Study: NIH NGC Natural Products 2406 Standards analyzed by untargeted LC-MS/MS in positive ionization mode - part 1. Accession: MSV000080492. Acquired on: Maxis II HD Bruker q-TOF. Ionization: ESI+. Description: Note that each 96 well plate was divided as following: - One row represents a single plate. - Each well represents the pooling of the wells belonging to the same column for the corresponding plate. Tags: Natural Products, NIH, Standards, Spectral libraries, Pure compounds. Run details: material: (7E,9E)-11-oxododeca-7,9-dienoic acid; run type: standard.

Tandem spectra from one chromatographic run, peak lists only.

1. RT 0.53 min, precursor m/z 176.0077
{"ions": [[76.998,14],[86.002,21],[86.994,14],[89.991,5],[95.008,100],[99.002,6],[104.011,28],[107.003,8],[116.004,30],[146.002,5]]}

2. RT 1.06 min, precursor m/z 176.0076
{"ions": [[77.991,8],[86.004,50],[95.010,100],[96.004,11],[97.995,11],[104.014,31],[105.015,5],[107.003,4],[116.005,27],[146.009,14]]}

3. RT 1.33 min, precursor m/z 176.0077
{"ions": [[76.998,8],[86.003,54],[94.978,6],[95.008,100],[96.008,13],[104.015,29],[116.006,35],[117.999,7],[125.010,6],[136.955,5]]}

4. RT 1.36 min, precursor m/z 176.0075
{"ions": [[76.996,10],[78.987,6],[86.004,59],[86.114,8],[95.009,100],[95.997,5],[97.995,9],[104.016,17],[107.000,4],[116.006,30]]}

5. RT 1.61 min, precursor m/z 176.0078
{"ions": [[76.997,13],[86.005,28],[86.990,8],[95.009,100],[99.996,6],[104.013,14],[106.983,5],[107.000,5],[116.007,22],[125.009,14]]}

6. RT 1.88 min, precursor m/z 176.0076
{"ions": [[76.995,16],[86.002,53],[86.993,14],[94.984,4],[95.009,100],[95.038,4],[96.004,9],[104.014,21],[116.005,18],[125.009,5]]}

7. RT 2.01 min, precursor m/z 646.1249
{"ions": [[201.004,56],[219.016,69],[237.028,48],[303.045,100],[304.054,50],[333.060,61],[344.087,53],[363.060,60],[377.020,89],[395.025,79]]}

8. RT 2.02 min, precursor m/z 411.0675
{"ions": [[201.007,16],[219.019,10],[237.031,20],[261.030,13],[303.048,100],[304.053,26],[333.050,21],[363.067,10],[377.020,17],[395.029,15]]}

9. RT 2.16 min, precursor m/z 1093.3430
{"ions": [[255.065,72],[256.068,11],[401.123,100],[402.127,19],[547.182,33],[548.184,7]]}

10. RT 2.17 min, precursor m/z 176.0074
{"ions": [[77.000,6],[77.985,17],[86.003,71],[86.992,12],[95.009,100],[104.013,28],[116.007,16],[116.999,12],[125.011,14],[146.008,29]]}

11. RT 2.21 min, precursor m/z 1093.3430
{"ions": [[255.066,64],[256.069,7],[401.123,100],[402.129,8],[547.181,21],[548.177,5]]}

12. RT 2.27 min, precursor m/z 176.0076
{"ions": [[76.997,17],[77.986,9],[86.003,69],[86.991,9],[95.009,100],[95.998,15],[104.012,44],[106.999,11],[116.007,46],[146.006,16]]}

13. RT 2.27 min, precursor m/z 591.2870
{"ions": [[137.058,53],[145.033,11],[250.146,99],[251.154,17],[267.169,66],[310.060,11],[311.057,62],[445.078,17],[445.236,100],[446.242,10]]}

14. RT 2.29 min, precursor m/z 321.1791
{"ions": [[86.097,52],[91.054,100],[164.970,23],[180.969,18],[185.127,45],[204.139,86],[221.167,30],[243.089,64],[303.170,71],[304.138,20]]}

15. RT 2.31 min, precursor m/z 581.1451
{"ions": [[299.058,15],[300.063,20],[313.068,70],[329.066,62],[339.054,19],[341.066,33],[359.076,100],[403.067,73],[404.069,14],[435.092,50]]}

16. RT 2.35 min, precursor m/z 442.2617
{"ions": [[71.049,30],[85.027,100],[85.109,12],[97.029,14],[111.042,13],[129.055,51],[147.064,56],[153.055,11],[201.039,16],[423.236,10]]}

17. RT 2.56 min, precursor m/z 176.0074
{"ions": [[76.997,7],[77.987,9],[86.003,78],[86.993,13],[95.008,100],[96.000,11],[104.016,50],[107.001,8],[116.006,40],[146.005,12]]}

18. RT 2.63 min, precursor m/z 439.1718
{"ions": [[240.047,17],[241.049,92],[255.065,36],[309.039,19],[311.054,100],[312.071,17],[365.100,31],[366.107,19],[421.165,21],[439.172,69]]}

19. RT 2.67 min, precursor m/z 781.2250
{"ions": [[119.051,5],[146.857,5],[147.044,100],[148.047,16],[173.198,6],[181.051,17],[220.076,6],[387.080,6],[455.137,17],[522.694,5]]}

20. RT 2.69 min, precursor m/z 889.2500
{"ions": [[97.029,6],[145.029,6],[147.044,100],[148.048,6],[177.054,39],[455.135,21],[456.139,7],[485.145,19]]}

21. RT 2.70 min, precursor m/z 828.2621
{"ions": [[97.027,20],[127.038,11],[145.028,16],[147.044,100],[148.047,14],[177.054,47],[309.102,16],[339.112,8],[455.135,23],[485.147,21]]}

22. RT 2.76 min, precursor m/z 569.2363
{"ions": [[79.021,91],[241.071,11],[259.095,25],[271.096,34],[281.155,11],[309.146,35],[341.173,67],[342.179,18],[359.186,100],[360.189,14]]}

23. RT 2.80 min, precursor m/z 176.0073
{"ions": [[76.998,11],[86.003,20],[86.990,6],[95.009,100],[95.107,5],[95.999,10],[104.013,45],[107.000,6],[116.005,35],[125.009,8]]}

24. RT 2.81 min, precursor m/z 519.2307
{"ions": [[105.067,42],[119.088,33],[135.115,47],[145.097,74],[388.173,62],[397.067,34],[403.287,34],[405.202,100],[406.183,89],[519.226,70]]}

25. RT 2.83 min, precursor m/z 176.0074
{"ions": [[76.999,18],[86.003,60],[86.994,14],[87.993,5],[95.008,100],[96.007,10],[104.015,32],[116.005,39],[125.012,11],[146.009,9]]}

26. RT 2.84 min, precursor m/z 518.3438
{"ions": [[105.071,17],[109.104,10],[145.101,14],[147.079,9],[173.093,10],[205.121,11],[365.145,8],[406.211,11],[431.277,9],[518.350,100]]}

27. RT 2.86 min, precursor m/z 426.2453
{"ions": [[95.013,39],[107.051,19],[123.045,21],[145.100,18],[226.160,22],[259.131,100],[260.137,21],[277.149,24],[298.177,19],[344.221,38]]}

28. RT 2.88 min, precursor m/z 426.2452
{"ions": [[79.055,26],[86.095,21],[95.011,49],[112.039,26],[123.045,37],[158.096,35],[231.135,22],[259.130,100],[345.232,23],[408.250,32]]}

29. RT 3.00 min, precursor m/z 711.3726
{"ions": [[263.097,31],[264.098,8],[281.106,100],[282.110,17],[299.116,86],[300.123,23],[487.239,93],[488.241,25]]}

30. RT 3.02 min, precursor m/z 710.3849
{"ions": [[109.102,4],[217.122,7],[231.101,28],[241.123,9],[273.185,32],[283.169,14],[301.180,100],[302.183,13],[347.186,22]]}
